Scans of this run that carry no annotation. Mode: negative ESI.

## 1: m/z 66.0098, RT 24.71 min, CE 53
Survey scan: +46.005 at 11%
strong (>30%): 66.010
medium (5-30%): 51.035 53.519

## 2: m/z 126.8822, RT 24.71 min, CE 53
strong (>30%): 82.947
medium (5-30%): 50.509 52.493 63.846 76.313 81.190 84.357 95.738 104.348 118.204

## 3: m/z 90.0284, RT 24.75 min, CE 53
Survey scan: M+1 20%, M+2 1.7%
strong (>30%): 90.029

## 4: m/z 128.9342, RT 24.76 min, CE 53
strong (>30%): 67.397 75.593 84.944 93.939

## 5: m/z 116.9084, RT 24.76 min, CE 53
strong (>30%): 71.050 73.030 91.974 99.927
medium (5-30%): 101.025

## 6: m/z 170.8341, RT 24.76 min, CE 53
strong (>30%): 56.699 79.711 147.527 169.323 170.834

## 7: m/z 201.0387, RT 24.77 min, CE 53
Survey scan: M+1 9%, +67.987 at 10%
strong (>30%): 89.025
medium (5-30%): 57.472 79.496 86.681 88.162 92.531 99.444 113.161 121.282 124.648 129.113 151.253 159.585

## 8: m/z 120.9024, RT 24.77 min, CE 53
strong (>30%): 53.658 64.961 65.211

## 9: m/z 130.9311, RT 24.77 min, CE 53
strong (>30%): 74.896 85.066 96.129

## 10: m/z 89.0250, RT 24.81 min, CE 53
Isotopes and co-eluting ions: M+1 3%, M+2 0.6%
strong (>30%): 89.025
weak (<5%): 71.014 87.009

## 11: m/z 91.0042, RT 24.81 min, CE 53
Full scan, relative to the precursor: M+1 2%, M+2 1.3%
strong (>30%): 65.088 67.026 77.967

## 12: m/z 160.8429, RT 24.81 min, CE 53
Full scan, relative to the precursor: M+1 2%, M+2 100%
strong (>30%): 160.843
medium (5-30%): 56.859 57.201 67.571 74.453 77.635 111.966 141.926

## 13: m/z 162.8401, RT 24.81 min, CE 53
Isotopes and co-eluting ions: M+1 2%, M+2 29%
strong (>30%): 162.840
medium (5-30%): 65.976 66.990 104.088

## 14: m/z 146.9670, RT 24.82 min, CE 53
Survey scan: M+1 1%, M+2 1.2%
strong (>30%): 61.988
weak (<5%): 88.912 113.037

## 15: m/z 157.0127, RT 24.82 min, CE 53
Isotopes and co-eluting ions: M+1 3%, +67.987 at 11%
strong (>30%): 89.025
medium (5-30%): 50.926 64.067 77.017 81.875 85.989 110.895 115.083 139.936

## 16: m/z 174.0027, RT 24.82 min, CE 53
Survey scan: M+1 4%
strong (>30%): 61.988
medium (5-30%): 53.324 77.501 83.739 100.832 155.024

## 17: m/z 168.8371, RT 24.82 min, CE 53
strong (>30%): 54.214 65.953 78.928 89.255 104.458 166.962

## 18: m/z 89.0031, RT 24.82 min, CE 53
strong (>30%): 71.014 87.009

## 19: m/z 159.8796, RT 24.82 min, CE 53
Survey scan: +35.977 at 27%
strong (>30%): 57.976 63.762 81.788 126.082 143.575

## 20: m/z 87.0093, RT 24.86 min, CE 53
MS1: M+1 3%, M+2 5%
strong (>30%): 87.009
medium (5-30%): 78.764 81.470

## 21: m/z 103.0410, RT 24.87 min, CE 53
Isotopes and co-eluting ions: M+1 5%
strong (>30%): 57.034 59.014 62.968 73.030 103.041
medium (5-30%): 52.005

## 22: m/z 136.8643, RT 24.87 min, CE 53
strong (>30%): 93.036 136.864
medium (5-30%): 54.162 56.611 70.530 75.482 114.493 131.080

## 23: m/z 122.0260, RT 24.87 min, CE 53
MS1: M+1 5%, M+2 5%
strong (>30%): 53.988 61.988 85.116 94.031 122.026

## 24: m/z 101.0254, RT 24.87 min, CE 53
strong (>30%): 55.334 75.870 77.460 79.089 79.767 84.087 85.736 95.729

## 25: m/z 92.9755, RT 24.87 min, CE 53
strong (>30%): 57.558 66.478 74.347 90.785

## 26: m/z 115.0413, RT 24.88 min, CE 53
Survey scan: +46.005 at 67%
strong (>30%): 55.312 64.602 77.633 87.202 91.976

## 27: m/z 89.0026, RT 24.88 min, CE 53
strong (>30%): 71.014 87.010

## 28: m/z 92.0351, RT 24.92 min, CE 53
strong (>30%): 92.035
weak (<5%): 59.979 67.950 87.992

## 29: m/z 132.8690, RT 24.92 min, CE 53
strong (>30%): 132.869
medium (5-30%): 83.137 91.976 123.993 128.198

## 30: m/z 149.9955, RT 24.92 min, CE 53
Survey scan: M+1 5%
strong (>30%): 55.024 58.564 81.937 106.006 127.789

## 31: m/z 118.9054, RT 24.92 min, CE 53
strong (>30%): 50.034 53.127 54.436 78.593 78.628 80.796 85.773 114.478

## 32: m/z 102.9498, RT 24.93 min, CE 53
strong (>30%): 57.034 59.014 73.030 81.869 87.957

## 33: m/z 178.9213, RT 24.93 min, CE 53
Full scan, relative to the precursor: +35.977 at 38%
strong (>30%): 62.022 80.035 98.611 112.992

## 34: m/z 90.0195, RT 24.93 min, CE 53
strong (>30%): 60.434 72.017 76.729 78.099 84.611 88.436

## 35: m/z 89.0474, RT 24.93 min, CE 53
strong (>30%): 71.014 87.009

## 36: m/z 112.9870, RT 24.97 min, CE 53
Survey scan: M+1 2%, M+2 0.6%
strong (>30%): 68.996
medium (5-30%): 54.710 67.511 88.847 91.974

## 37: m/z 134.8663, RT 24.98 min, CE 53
strong (>30%): 134.867
medium (5-30%): 55.061 57.047 91.976 104.918

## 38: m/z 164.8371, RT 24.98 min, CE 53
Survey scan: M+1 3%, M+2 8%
strong (>30%): 58.014 75.055 91.973 93.005 164.837

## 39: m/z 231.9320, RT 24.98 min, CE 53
strong (>30%): 113.872 224.057 226.356

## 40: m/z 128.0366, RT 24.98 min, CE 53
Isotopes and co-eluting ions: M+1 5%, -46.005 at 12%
strong (>30%): 62.461 66.115 99.048 128.037

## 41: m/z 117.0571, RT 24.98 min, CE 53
strong (>30%): 71.050 73.030 96.917 99.927 117.058

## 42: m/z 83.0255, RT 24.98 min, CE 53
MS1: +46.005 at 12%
strong (>30%): 53.933 76.501 83.026
medium (5-30%): 53.011 54.753

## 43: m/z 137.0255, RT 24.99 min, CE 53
strong (>30%): 93.035
medium (5-30%): 51.088 53.529 68.996 112.750 130.458

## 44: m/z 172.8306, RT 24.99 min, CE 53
strong (>30%): 62.917 153.943 154.949 172.832

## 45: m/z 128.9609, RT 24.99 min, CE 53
strong (>30%): 60.512 64.884 65.238 82.149 84.944 87.541 97.173 107.170 117.234

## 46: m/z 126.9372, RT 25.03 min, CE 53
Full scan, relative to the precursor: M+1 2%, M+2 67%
strong (>30%): 73.704 82.946
medium (5-30%): 53.189 66.575 94.478 115.993

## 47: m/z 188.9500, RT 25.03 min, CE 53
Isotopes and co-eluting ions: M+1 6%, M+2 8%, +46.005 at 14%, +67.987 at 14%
strong (>30%): 54.493 64.155 64.693 69.168 144.961 148.160 154.138

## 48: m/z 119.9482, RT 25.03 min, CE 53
strong (>30%): 61.988
medium (5-30%): 52.242 53.361 54.499 54.982 95.783 101.636

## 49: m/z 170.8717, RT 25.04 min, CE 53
strong (>30%): 58.789 74.360 74.625 93.451 144.923 159.898

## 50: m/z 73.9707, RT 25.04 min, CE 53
strong (>30%): 55.500 56.123 60.101

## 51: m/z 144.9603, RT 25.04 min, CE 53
strong (>30%): 50.536 51.293 77.510 80.515 94.479 96.452 106.884 140.945

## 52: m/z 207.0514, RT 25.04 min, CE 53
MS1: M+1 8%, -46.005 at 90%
strong (>30%): 53.336 56.480 69.959 87.490 88.167 142.588 189.296

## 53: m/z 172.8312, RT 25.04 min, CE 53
strong (>30%): 74.565 76.543 81.408 82.128 118.498 154.949 172.833

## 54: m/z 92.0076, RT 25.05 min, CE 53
strong (>30%): 52.595 53.543 61.785

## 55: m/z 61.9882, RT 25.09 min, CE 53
strong (>30%): 61.988

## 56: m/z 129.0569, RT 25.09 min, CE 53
strong (>30%): 58.381 64.313 81.227 84.944 85.968 88.376 112.330
medium (5-30%): 52.762 60.543

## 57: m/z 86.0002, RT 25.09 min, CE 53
strong (>30%): 55.140 65.340 66.777 72.827 78.858 86.000

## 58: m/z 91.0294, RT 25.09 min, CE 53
strong (>30%): 91.030
medium (5-30%): 57.731 71.628

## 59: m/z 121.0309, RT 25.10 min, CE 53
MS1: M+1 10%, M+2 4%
strong (>30%): 121.031
medium (5-30%): 50.413 52.804 58.287 74.081 97.831

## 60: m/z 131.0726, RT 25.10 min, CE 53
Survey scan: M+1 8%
strong (>30%): 51.009 70.028 83.101 85.067 101.111 131.073

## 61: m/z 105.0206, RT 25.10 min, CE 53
strong (>30%): 64.325 78.506

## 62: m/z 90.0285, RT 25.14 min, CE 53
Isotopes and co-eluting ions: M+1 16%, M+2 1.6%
strong (>30%): 90.028
weak (<5%): 51.751 53.472 54.480 59.987 63.089 71.713

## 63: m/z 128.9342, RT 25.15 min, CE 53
strong (>30%): 51.786 59.160 70.068 84.944 87.874 108.192

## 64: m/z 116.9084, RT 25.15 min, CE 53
strong (>30%): 99.927
medium (5-30%): 50.989 82.019

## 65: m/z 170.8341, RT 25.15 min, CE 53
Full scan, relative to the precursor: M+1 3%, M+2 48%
strong (>30%): 79.255 106.269 114.958 123.278 126.883 170.834

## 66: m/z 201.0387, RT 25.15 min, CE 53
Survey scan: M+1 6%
strong (>30%): 52.242 64.792 89.025 116.267
medium (5-30%): 50.840

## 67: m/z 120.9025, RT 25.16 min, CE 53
strong (>30%): 111.856 116.910

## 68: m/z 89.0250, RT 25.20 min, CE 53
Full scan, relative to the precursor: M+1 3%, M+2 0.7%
strong (>30%): 89.025
weak (<5%): 71.014 87.009

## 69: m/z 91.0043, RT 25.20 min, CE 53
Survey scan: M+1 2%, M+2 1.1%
strong (>30%): 53.247 56.378 58.110 64.734 65.160

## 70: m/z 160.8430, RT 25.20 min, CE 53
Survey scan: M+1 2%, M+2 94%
strong (>30%): 160.843
medium (5-30%): 51.112 55.914 59.195 73.405 83.578

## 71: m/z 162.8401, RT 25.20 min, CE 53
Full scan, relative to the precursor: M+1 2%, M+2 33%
strong (>30%): 162.840
medium (5-30%): 60.054 62.005 78.069

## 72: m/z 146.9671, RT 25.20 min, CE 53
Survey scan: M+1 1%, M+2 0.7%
strong (>30%): 61.988
weak (<5%): 54.055 89.025 102.950

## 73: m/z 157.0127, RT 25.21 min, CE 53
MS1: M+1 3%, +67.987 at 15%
strong (>30%): 89.025
medium (5-30%): 75.902 117.042 119.109

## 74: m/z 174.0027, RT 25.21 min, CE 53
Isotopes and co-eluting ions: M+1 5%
strong (>30%): 61.988
medium (5-30%): 54.460 55.910 56.625 58.623 65.511 108.752 123.036

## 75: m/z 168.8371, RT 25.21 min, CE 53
strong (>30%): 63.944 65.137 85.533 91.342 147.356 168.837

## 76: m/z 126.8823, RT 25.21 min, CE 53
strong (>30%): 59.910 77.964 82.947 126.882

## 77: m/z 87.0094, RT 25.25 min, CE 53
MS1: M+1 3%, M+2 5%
strong (>30%): 59.981 62.376 68.523 87.009

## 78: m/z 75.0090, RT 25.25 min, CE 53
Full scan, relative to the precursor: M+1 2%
strong (>30%): 75.009
medium (5-30%): 61.957

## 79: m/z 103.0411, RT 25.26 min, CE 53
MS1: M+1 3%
strong (>30%): 57.034 59.014 73.030 103.041

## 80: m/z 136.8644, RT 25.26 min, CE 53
strong (>30%): 93.035 136.864
medium (5-30%): 87.115 108.909

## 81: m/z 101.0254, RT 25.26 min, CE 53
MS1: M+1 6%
strong (>30%): 56.583 72.844 88.340 90.187 91.732

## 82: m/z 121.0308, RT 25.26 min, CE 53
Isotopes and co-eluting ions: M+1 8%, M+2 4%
strong (>30%): 50.079 61.988 94.031 96.979

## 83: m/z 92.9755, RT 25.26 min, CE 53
strong (>30%): 50.180 52.343 56.583 56.795 75.122 78.352

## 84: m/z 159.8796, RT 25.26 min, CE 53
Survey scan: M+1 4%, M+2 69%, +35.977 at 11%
strong (>30%): 62.992 77.977 120.030 146.080

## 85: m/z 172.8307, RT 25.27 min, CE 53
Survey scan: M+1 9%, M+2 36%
strong (>30%): 51.249 51.368 66.469 73.854 73.911 75.550 134.194 154.948 158.244 166.776 172.832

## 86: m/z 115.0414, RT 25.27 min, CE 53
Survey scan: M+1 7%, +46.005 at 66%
strong (>30%): 50.461 51.248 55.759 63.735 65.908 65.912 86.813

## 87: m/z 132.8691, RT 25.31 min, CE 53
strong (>30%): 132.869
medium (5-30%): 53.952 76.895 101.862

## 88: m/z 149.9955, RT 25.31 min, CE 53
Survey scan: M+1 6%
strong (>30%): 75.941 92.641 94.697 96.770 149.995

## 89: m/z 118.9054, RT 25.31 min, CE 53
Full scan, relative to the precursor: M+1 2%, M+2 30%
strong (>30%): 54.940 91.975 95.065 112.122

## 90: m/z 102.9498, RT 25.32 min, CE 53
strong (>30%): 57.034 59.014 73.030

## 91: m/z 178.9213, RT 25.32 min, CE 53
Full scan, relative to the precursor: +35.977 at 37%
strong (>30%): 56.980 57.975 69.310 111.718 131.704 175.219

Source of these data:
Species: Rattus norvegicus
Instrument: Thermo Q Exactive Orbitrap
Sample: material: serum; health: chronic social isolation (depression model); time: 3 weeks treatment; treatment: vehicle (saline); group: Chronic social isolation; chromatography: HILIC; SeQuant ZIC-HILIC (150 x 2.1mm,5um)
Project: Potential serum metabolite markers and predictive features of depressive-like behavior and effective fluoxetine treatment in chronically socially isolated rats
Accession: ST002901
